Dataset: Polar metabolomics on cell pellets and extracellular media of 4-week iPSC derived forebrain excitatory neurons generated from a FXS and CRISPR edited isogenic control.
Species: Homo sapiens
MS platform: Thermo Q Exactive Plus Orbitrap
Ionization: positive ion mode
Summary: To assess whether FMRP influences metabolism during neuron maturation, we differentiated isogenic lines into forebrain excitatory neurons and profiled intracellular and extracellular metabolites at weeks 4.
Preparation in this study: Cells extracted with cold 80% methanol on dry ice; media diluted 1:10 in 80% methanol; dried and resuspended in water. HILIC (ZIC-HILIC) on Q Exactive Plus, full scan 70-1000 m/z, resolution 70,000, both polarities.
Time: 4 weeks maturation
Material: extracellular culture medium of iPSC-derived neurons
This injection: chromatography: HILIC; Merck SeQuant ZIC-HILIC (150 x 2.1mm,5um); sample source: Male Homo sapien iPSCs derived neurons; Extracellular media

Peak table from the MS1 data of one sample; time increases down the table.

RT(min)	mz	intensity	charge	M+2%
2.60	173.071	1.4e5	-	-
2.60	463.110	1.0e5	-	-
2.60	268.148	9.6e4	-	-
2.60	834.240	6.8e4	-	-
2.60	140.071	5.7e4	-	-
2.60	869.237	5.6e4	-	-
2.60	99.075	5.4e4	-	-
2.60	476.253	5.3e4	-	-
2.63	400.145	1.5e5	-	-
2.63	206.067	6.7e4	-	-
2.63	215.103	4.9e4	-	-
2.65	111.092	6.9e5	-	-
2.65	188.093	6.8e4	-	-
2.65	95.025	4.5e4	-	-
2.65	186.222	4.1e4	-	-
2.68	100.113	7.1e5	-	-
2.68	267.145	6.4e5	-	-
2.68	100.025	2.9e5	-	-
2.68	198.053	1.2e5	-	-
2.68	399.844	9.5e4	-	-
2.68	256.142	8.3e4	-	-
2.68	466.233	7.7e4	-	-
2.68	859.132	7.5e4	-	-
2.68	208.110	5.8e4	-	-
2.68	105.034	3.5e4	-	-
2.70	181.026	4.2e5	-	-
2.70	222.053	1.4e5	-	-
2.70	186.124	1.1e5	-	-
2.70	365.207	1.0e5	-	-
2.70	226.084	5.8e4	-	-
2.70	222.110	5.8e4	-	-
2.70	88.799	5.5e4	-	-
2.70	228.146	5.4e4	-	-
2.70	159.077	4.5e4	-	-
2.72	154.990	9.0e4	-	-
2.72	153.077	7.6e4	-	-
2.72	128.144	6.6e4	-	-
2.72	150.091	5.3e4	-	-
2.75	97.077	6.7e5	-	-
2.75	163.075	1.5e5	-	-
2.75	206.093	1.4e5	-	-
2.75	442.120	1.0e5	-	-
2.75	208.145	6.2e4	-	-
2.75	124.076	6.0e4	-	-
2.75	167.082	6.0e4	-	-
2.75	269.211	6.0e4	-	-
2.75	150.066	5.8e4	-	-
2.75	180.138	4.7e4	-	-
2.77	207.101	3.0e5	-	-
2.77	105.045	1.6e5	-	-
2.77	136.056	7.3e4	-	-
2.79	242.284	1.6e5	-	-
2.79	192.123	9.1e4	-	-
2.79	400.364	7.5e4	-	-
2.79	104.037	5.7e4	-	-
2.79	269.100	5.7e4	-	-
2.79	133.076	5.2e4	-	-
2.82	115.087	1.9e5	-	-
2.82	168.123	1.1e5	-	-
2.82	132.045	8.4e4	-	-
2.82	103.132	6.1e4	-	-
2.84	823.182	9.9e4	-	-
2.84	364.142	7.5e4	-	-
2.84	160.062	7.0e4	-	-
2.84	184.108	4.8e4	-	-
2.87	151.096	5.4e5	-	-
2.87	330.060	2.9e5	-	-
2.87	138.091	2.0e5	-	-
2.87	340.152	1.9e5	-	-
2.87	283.122	1.9e5	-	-
2.87	400.050	1.4e5	-	-
2.87	132.056	1.0e5	-	-
2.87	147.055	8.5e4	-	-
2.87	152.107	6.1e4	-	-
2.87	182.081	5.5e4	-	-
2.87	91.095	5.3e4	-	-
2.87	189.123	4.9e4	-	-
2.87	154.123	4.4e4	-	-
2.89	102.128	6.9e5	-	-
2.89	206.139	6.1e5	1	-
2.89	204.088	2.1e5	-	-
2.89	206.094	1.1e5	-	-
2.89	89.060	1.0e5	-	-
2.89	400.168	8.4e4	-	-
2.89	360.128	8.2e4	-	-
2.89	83.086	7.1e4	-	-
2.89	150.055	6.8e4	-	-
2.89	216.124	6.6e4	-	-
2.89	180.113	6.6e4	-	-
2.89	424.089	6.4e4	-	-
2.89	74.072	6.3e4	-	-
2.89	161.082	6.3e4	-	-
2.89	134.118	6.2e4	-	-
2.89	663.453	6.0e4	-	-
2.89	209.103	5.8e4	-	-
2.89	156.150	5.4e4	-	-
2.89	144.077	4.9e4	-	-
2.91	175.087	6.1e5	1	-
2.91	70.066	3.6e5	-	-
2.91	833.240	9.4e4	1	-
2.91	224.093	9.0e4	-	-
2.91	460.040	7.8e4	-	-
2.94	158.060	1.1e5	-	-
2.94	199.108	1.0e5	-	-
2.94	161.071	9.6e4	-	-
2.94	160.097	8.8e4	-	-
2.94	268.177	8.6e4	-	-
2.94	159.157	8.0e4	-	-
2.94	369.428	7.7e4	-	-
2.94	435.201	6.7e4	-	-
2.94	172.112	6.1e4	-	-
2.94	161.092	5.8e4	-	-
2.94	152.057	5.3e4	-	-
2.96	179.126	2.5e5	-	-
2.96	202.108	2.4e5	-	-
2.96	155.070	2.0e5	-	-
2.96	801.200	1.4e5	-	-
2.96	391.284	1.3e5	-	-
2.96	71.050	1.2e5	-	-
2.96	200.237	1.0e5	-	-
2.96	550.628	9.8e4	-	-
2.96	202.073	7.1e4	-	-
2.96	167.154	6.5e4	-	-
2.96	87.100	5.9e4	-	-
2.96	184.133	5.2e4	-	-
2.96	100.275	4.4e4	-	-
2.99	822.181	2.9e5	-	-
2.99	423.088	2.9e5	-	-
2.99	194.085	2.2e5	-	-
2.99	445.223	2.1e5	-	-
2.99	383.218	1.3e5	-	-
2.99	73.312	1.2e5	-	-
2.99	191.180	8.3e4	-	-
2.99	168.069	8.1e4	-	-
2.99	400.019	8.0e4	-	-
2.99	214.099	8.0e4	-	-
2.99	108.081	7.9e4	-	-
2.99	113.091	7.0e4	-	-
2.99	197.129	6.8e4	-	-
2.99	213.094	6.5e4	-	-
2.99	148.116	6.2e4	-	-
2.99	109.051	5.9e4	-	-
2.99	182.118	5.9e4	-	-
3.01	96.045	2.4e5	-	-
3.01	174.149	2.3e5	-	-
3.01	224.129	2.2e5	-	-
3.01	224.090	2.0e5	-	-
3.01	137.082	1.9e5	-	-
3.01	222.099	1.8e5	-	-
3.01	228.232	1.8e5	-	-
3.01	224.142	1.6e5	-	-
3.01	438.057	1.1e5	-	-
3.01	178.086	1.0e5	-	-
3.01	220.083	1.0e5	-	-
3.01	185.092	1.0e5	-	-
3.01	906.258	9.3e4	-	-
3.01	399.842	8.4e4	3	-
3.01	214.144	8.0e4	-	-
3.01	98.982	7.3e4	-	-
3.01	159.149	6.2e4	-	-
3.03	157.170	6.1e5	1	-
3.03	100.040	1.4e5	-	-
3.03	401.132	1.2e5	-	-
3.03	174.055	7.0e4	-	-
3.06	400.137	2.7e5	-	-
3.06	251.185	1.6e5	-	-
3.06	89.071	1.6e5	-	-
3.06	173.129	9.5e4	-	-
3.06	74.080	6.3e4	-	-
3.06	127.062	6.2e4	-	-
3.06	135.081	5.4e4	-	-
3.08	181.108	2.3e5	-	-
3.08	107.061	1.8e5	-	-
3.08	400.244	1.1e5	-	-
3.08	143.118	8.4e4	-	-
3.08	907.258	5.7e4	-	-
3.10	178.109	4.5e5	-	-
3.10	123.066	1.4e5	-	-
3.10	400.050	1.0e5	-	-
3.10	754.156	8.6e4	-	-
3.10	400.357	7.6e4	-	-
3.10	286.310	6.6e4	-	-
3.10	171.145	6.2e4	-	-
3.10	158.093	4.3e4	-	-
3.13	123.050	1.6e5	-	-
3.13	234.134	6.4e4	-	-
3.13	132.066	4.4e4	-	-
3.15	104.107	7.1e5	-	-
3.15	843.160	4.9e5	1	-
3.15	123.060	3.1e5	1	47
3.15	776.138	1.2e5	-	-
3.15	213.123	1.2e5	-	-
3.15	120.048	1.2e5	-	-
3.15	165.114	9.9e4	-	-
3.15	206.067	7.1e4	-	-
3.15	115.070	6.5e4	-	-
3.15	155.107	6.0e4	-	-
3.15	133.080	5.7e4	-	-
3.15	110.097	5.4e4	-	-
3.15	234.149	4.9e4	-	-
